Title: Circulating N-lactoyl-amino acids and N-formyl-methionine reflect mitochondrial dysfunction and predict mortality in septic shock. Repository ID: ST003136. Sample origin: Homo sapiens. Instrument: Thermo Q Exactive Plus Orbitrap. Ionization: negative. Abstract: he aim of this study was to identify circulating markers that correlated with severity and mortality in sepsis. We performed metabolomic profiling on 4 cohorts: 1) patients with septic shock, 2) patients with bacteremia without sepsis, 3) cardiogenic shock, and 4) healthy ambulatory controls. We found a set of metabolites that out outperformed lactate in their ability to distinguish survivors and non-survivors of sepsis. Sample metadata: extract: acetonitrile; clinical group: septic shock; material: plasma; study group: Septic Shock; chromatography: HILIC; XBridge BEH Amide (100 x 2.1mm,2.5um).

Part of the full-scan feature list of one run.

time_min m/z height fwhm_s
1.91 168.981 3.3e4 11
1.93 188.072 4.0e5 18
1.93 197.043 1.2e5 13
1.93 227.129 1.2e5 18
1.93 125.900 1.2e5 6
1.93 99.009 1.1e5 23
1.93 353.087 4.7e4 11
1.93 115.081 3.6e4 11
1.93 197.118 3.4e4 18
1.95 160.040 8.0e4 12
1.95 301.086 3.9e4 11
1.95 156.998 3.8e4 22
1.97 209.046 3.8e5 14
1.97 145.087 1.8e5 20
1.97 116.080 1.7e5 16
1.97 127.076 1.6e5 19
1.97 138.056 1.2e5 13
1.97 242.176 1.0e5 19
1.97 172.958 9.1e4 16
1.97 411.120 7.9e4 11
1.97 457.172 5.2e4 8
1.97 453.117 5.0e4 10
1.97 436.167 4.2e4 16
1.97 509.169 4.1e4 7
1.97 156.005 3.7e4 7
1.97 271.083 3.1e4 16
1.99 85.005 7.0e5 36
1.99 123.045 5.7e5 17
1.99 353.179 3.3e5 30
1.99 78.595 2.6e5 8
1.99 437.143 2.4e5 12
1.99 453.086 2.1e5 11
1.99 161.046 1.8e5 16
1.99 729.311 1.4e5 8
1.99 257.103 1.2e5 16
1.99 229.108 1.2e5 16
1.99 252.070 1.1e5 25
1.99 136.991 1.0e5 11
1.99 375.143 9.9e4 8
1.99 78.706 9.1e4 8
1.99 565.230 7.8e4 6
1.99 186.077 5.4e4 18
1.99 353.235 5.4e4 21
1.99 346.087 4.8e4 24
1.99 155.033 4.7e4 17
1.99 491.190 4.7e4 7
1.99 137.061 4.5e4 7
1.99 259.082 4.4e4 65
1.99 203.056 3.6e4 7
1.99 233.155 3.5e4 25
1.99 510.253 3.1e4 7
2.01 353.184 4.1e5 32
2.01 108.022 3.8e5 16
2.01 179.035 3.5e5 17
2.01 215.092 2.5e5 18
2.01 438.177 1.5e5 11
2.01 353.190 1.5e5 32
2.01 117.044 1.1e5 13
2.01 221.067 9.6e4 12
2.01 147.045 8.2e4 13
2.01 175.025 7.5e4 29
2.01 200.129 6.1e4 26
2.01 245.067 4.2e4 13
2.01 199.061 3.8e4 12
2.01 215.129 3.2e4 19
2.03 114.936 3.3e5 25
2.03 602.347 9.9e4 25
2.03 125.036 8.7e4 15
2.03 403.176 7.7e4 20
2.03 132.997 7.4e4 15
2.03 213.113 6.5e4 27
2.03 469.208 6.3e4 10
2.03 189.075 5.2e4 13
2.03 97.030 3.5e4 22
2.03 116.072 3.4e4 8
2.03 118.005 3.1e4 13
2.05 224.763 4.7e5 19
2.05 220.767 2.6e5 20
2.05 226.761 1.2e5 19
2.05 120.057 4.4e4 47
2.05 119.050 3.9e4 10
2.05 427.271 3.1e4 7
2.07 222.765 5.6e5 20
2.07 243.765 2.0e5 13
2.07 250.766 1.2e5 19
2.07 647.429 7.5e4 18
2.07 267.091 7.2e4 46
2.07 392.289 4.8e4 17
2.07 300.141 4.1e4 16
2.07 389.270 3.8e4 21
2.07 317.099 3.7e4 8
2.09 167.852 3.3e5 21
2.09 127.040 3.2e5 39
2.09 435.061 2.2e5 15
2.09 248.768 1.8e5 19
2.09 196.801 1.7e5 15
2.09 241.768 1.1e5 13
2.09 245.764 9.4e4 14
2.09 182.840 8.4e4 18
2.09 447.206 6.6e4 24
2.09 574.970 6.1e4 6
2.09 160.922 5.4e4 18
2.09 197.046 5.2e4 7
2.09 254.951 4.1e4 9
2.11 169.850 4.4e5 24
2.11 179.844 3.4e5 20
2.11 433.112 3.0e5 17
2.11 276.820 2.3e5 9
2.11 117.019 1.9e5 10
2.11 176.850 1.6e5 19
2.11 171.848 1.3e5 23
2.11 433.127 1.3e5 18
2.11 373.607 1.2e5 18
2.11 435.125 1.2e5 15
2.11 377.603 9.9e4 18
2.11 284.733 9.6e4 15
2.11 560.954 8.2e4 7
2.11 270.928 7.1e4 13
2.11 626.347 5.4e4 25
2.13 205.901 3.6e5 13
2.13 435.117 3.0e5 15
2.13 203.903 2.2e5 13
2.13 78.921 2.1e5 14
2.13 218.896 1.3e5 11
2.13 286.731 9.9e4 14
2.13 337.004 9.3e4 11
2.13 296.688 9.1e4 12
2.13 114.986 9.0e4 17
2.13 298.686 8.5e4 12
2.13 216.898 7.6e4 9
2.13 220.894 6.4e4 12
2.13 434.218 6.4e4 17
2.13 432.792 5.9e4 7
2.13 228.954 5.4e4 6
2.13 80.921 5.1e4 7
2.13 233.932 4.8e4 7
2.13 530.184 2.9e4 13
2.15 162.841 6.3e5 12
2.15 158.845 6.2e5 13
2.15 115.004 3.8e5 14
2.15 179.868 3.7e5 11
2.15 181.842 3.4e5 20
2.15 198.799 2.8e5 17
2.15 435.054 2.5e5 19
2.15 471.139 2.1e5 13
2.15 213.086 2.0e5 19
2.15 207.899 1.8e5 13
2.15 200.797 1.6e5 15
2.15 391.286 1.1e5 24
2.15 339.002 9.2e4 9
2.15 352.940 9.0e4 12
2.15 600.249 9.0e4 15
2.15 108.274 8.1e4 18
2.15 861.550 7.4e4 6
2.15 304.852 6.8e4 11
2.15 548.991 6.3e4 13
2.15 242.985 5.8e4 73
2.15 391.213 5.7e4 6
2.15 376.731 5.7e4 7
2.15 259.794 5.7e4 6
2.15 428.051 5.3e4 23
2.15 379.213 4.3e4 26
2.17 177.870 6.3e5 11
2.17 175.872 3.3e5 11
2.17 560.971 2.8e5 17
2.17 274.823 2.4e5 11
2.17 178.131 1.7e5 31
2.17 375.605 1.5e5 18
2.17 531.179 1.1e5 17
2.17 373.773 8.5e4 9
2.17 598.252 8.3e4 14
2.17 246.770 6.7e4 18
2.17 302.854 6.5e4 9
2.17 371.775 6.5e4 9
2.17 226.956 5.9e4 7
2.17 678.157 5.9e4 13
2.17 353.203 5.5e4 30
2.17 294.689 5.3e4 11
2.17 281.776 4.1e4 7
2.17 411.716 3.8e4 6
2.17 434.792 3.6e4 11
2.19 72.993 5.8e5 13
2.19 562.970 5.2e5 17
2.19 100.004 4.1e5 14
2.19 451.234 3.9e5 17
2.19 574.252 3.7e5 15
2.19 189.004 3.1e5 15
2.19 151.040 2.7e5 24
2.19 181.051 1.4e5 25
2.19 529.180 1.1e5 18
2.19 336.160 9.9e4 7
2.19 433.048 9.1e4 18
2.19 272.825 8.5e4 7
2.19 93.035 8.3e4 25
2.19 268.931 8.1e4 14
2.19 378.729 8.1e4 11
2.19 278.818 7.9e4 8
2.19 604.281 7.9e4 14
2.19 108.773 7.8e4 19
2.19 484.076 6.8e4 25
2.19 207.051 5.4e4 31
2.19 353.119 4.9e4 15
2.21 117.019 2.1e5 11
2.21 232.975 1.1e5 11
2.21 507.979 8.9e4 14
2.21 602.285 7.1e4 14
2.21 564.986 6.7e4 17
2.21 162.920 6.7e4 14
2.21 99.926 6.4e4 18
2.21 505.981 5.6e4 17
2.21 122.025 5.0e4 33
2.21 282.735 4.3e4 11
2.21 228.025 3.0e4 9
2.23 78.922 1.6e5 8
2.23 228.073 6.7e4 33
2.23 112.052 5.1e4 24
2.23 223.134 4.7e4 12
2.23 80.926 4.6e4 11
2.23 132.067 4.2e4 7
2.23 104.026 3.5e4 22
2.24 151.051 7.1e5 12
2.24 211.072 4.7e5 11
2.24 580.363 3.6e5 27
2.24 212.075 3.3e5 120
2.24 171.103 2.3e5 36
2.24 299.685 1.2e5 18
2.24 524.089 1.2e5 29
2.24 230.977 1.1e5 9
2.24 526.086 6.5e4 20
2.24 469.064 6.0e4 25
2.24 600.269 5.9e4 14
2.24 602.264 5.7e4 15
2.24 431.071 5.6e4 15
2.24 157.062 5.3e4 20
2.24 525.282 4.5e4 19
2.24 371.609 4.3e4 17
2.24 102.038 4.1e4 23
2.24 123.034 4.0e4 13
2.24 416.022 3.6e4 27
2.26 301.683 4.3e5 18
2.26 582.378 3.8e5 27
2.26 156.042 2.4e5 21
2.26 454.172 1.2e5 15
2.26 106.044 1.1e5 16
2.26 467.067 9.8e4 29
2.26 353.379 8.4e4 11
2.28 449.255 7.9e5 27
2.28 254.623 5.5e5 18
2.28 303.681 5.1e5 20
2.28 200.031 3.3e5 21
2.28 305.679 2.7e5 18
2.28 482.077 1.5e5 25
2.28 113.061 1.1e5 20
2.28 563.347 8.6e4 23
2.28 307.678 5.7e4 17
2.28 106.047 4.9e4 7
2.28 849.497 4.6e4 10
2.28 189.113 4.3e4 23
2.28 568.363 4.1e4 19
2.28 715.315 4.0e4 20
2.28 155.108 3.8e4 16
2.28 501.282 3.8e4 16
2.30 119.035 5.0e5 42
2.30 578.347 4.9e5 23
2.30 426.055 4.7e5 25
2.30 124.040 3.2e5 18
2.30 321.003 3.1e5 12
2.30 173.046 3.0e5 17
2.30 319.005 3.0e5 12
2.30 457.067 2.6e5 8
2.30 455.069 2.3e5 7
2.30 268.127 2.0e5 20
2.30 435.163 1.8e5 13
2.30 215.083 1.6e5 25
2.30 113.036 1.5e5 12
2.30 209.082 1.3e5 15
2.30 88.292 1.3e5 32
2.30 438.177 1.3e5 10
2.30 125.047 8.0e4 6
2.30 552.331 7.9e4 23
2.30 105.038 7.8e4 17
2.30 316.019 6.7e4 12
2.30 540.331 6.7e4 18
2.30 471.064 6.2e4 11
2.30 318.017 5.7e4 11
2.30 91.056 5.5e4 12
2.30 145.041 3.1e4 11
2.32 167.083 5.8e5 18
2.32 194.997 2.5e5 16
2.32 143.046 2.1e5 13
2.32 139.051 7.8e4 13
2.32 473.062 7.2e4 10
2.32 729.311 6.8e4 6
2.32 512.070 5.7e4 24
2.32 510.254 5.5e4 13
2.32 457.172 4.5e4 8
2.32 451.138 4.2e4 8
2.32 233.155 3.9e4 15
2.32 455.176 3.7e4 14
2.34 537.331 3.4e5 24
2.34 453.086 1.5e5 11
2.34 556.326 1.5e5 11
2.34 199.109 1.4e5 11
2.34 194.049 1.2e5 18
2.34 554.200 1.2e5 7
2.34 524.279 1.2e5 23
2.34 485.041 1.2e5 35
2.34 78.595 8.8e4 7
2.34 226.028 8.7e4 19
2.34 848.494 8.1e4 12
2.34 106.041 7.9e4 35
2.34 521.251 7.9e4 10
2.34 135.045 7.7e4 20
2.34 561.331 6.9e4 27
2.34 183.027 6.7e4 10
2.34 375.143 5.8e4 13
2.34 140.072 5.7e4 16
2.34 259.130 5.6e4 10
2.34 159.030 4.5e4 21
2.34 137.036 3.6e4 17
2.34 509.041 3.2e4 12
2.36 239.079 4.7e5 11
2.36 723.324 3.9e5 8
2.36 480.309 1.9e5 24
2.36 437.143 1.8e5 10
2.36 478.294 1.7e5 23
2.36 351.145 1.1e5 29
2.36 175.072 8.4e4 11
2.36 198.114 7.6e4 30
2.36 835.215 4.5e4 6
2.36 144.046 4.5e4 25
2.36 248.112 4.0e4 10
2.36 530.302 3.9e4 8
2.36 301.129 3.3e4 19
2.38 416.157 8.0e5 10
2.38 389.138 6.5e5 10
2.38 134.895 3.3e5 15
2.38 593.247 6.5e4 7
2.38 411.120 5.6e4 10
2.40 484.047 1.8e5 27
2.40 500.279 1.2e5 25
2.40 510.073 8.7e4 25
2.40 590.261 6.1e4 9
2.40 160.040 5.9e4 14
2.40 246.044 4.7e4 15
2.40 302.074 3.4e4 5
2.40 150.056 3.0e4 7
2.42 275.056 1.9e5 9
2.42 142.020 1.6e5 63
2.42 181.054 9.6e4 11
2.42 147.947 7.8e4 14
2.42 176.817 5.7e4 6
2.42 135.895 4.2e4 12
2.42 226.049 3.8e4 7
2.45 136.892 1.1e5 12
2.45 432.152 9.3e4 7
2.45 178.815 6.8e4 9
2.45 125.900 6.6e4 6
2.47 427.114 7.4e4 7
2.47 306.994 6.1e4 5
2.47 308.992 5.8e4 5
2.47 405.133 5.6e4 9
2.47 739.319 5.3e4 11
2.47 277.052 5.0e4 9
2.49 196.038 6.5e4 10
2.49 469.081 4.1e4 11
2.51 85.005 8.4e5 48
2.51 96.970 2.6e5 6
2.51 263.044 2.5e5 9
2.51 476.278 2.0e5 26
2.51 169.123 1.7e5 21
2.51 145.014 1.3e5 16
2.51 98.967 1.0e5 6
2.51 265.041 8.5e4 5
2.51 182.989 5.7e4 22
2.51 194.046 4.6e4 10
2.51 777.275 4.6e4 5
2.51 123.009 4.3e4 17
2.51 165.019 4.2e4 20
2.51 147.066 3.9e4 12
2.51 135.097 3.4e4 9
2.51 236.971 3.4e4 17
2.53 145.051 6.5e5 10
2.53 227.068 3.9e5 9
2.53 231.087 3.7e5 21
2.53 452.279 2.2e5 19
2.53 71.050 1.3e5 14
2.53 287.089 1.2e5 9
2.53 153.056 1.2e5 16
2.53 108.022 1.1e5 13
2.53 512.269 8.6e4 6
2.53 193.035 8.1e4 19
2.53 256.059 6.8e4 8
2.53 261.007 6.5e4 21
2.53 273.135 6.4e4 14
2.53 125.900 6.4e4 9
2.53 179.035 5.6e4 14
2.53 143.083 5.5e4 8
2.53 441.250 5.1e4 11
2.53 597.231 4.3e4 8
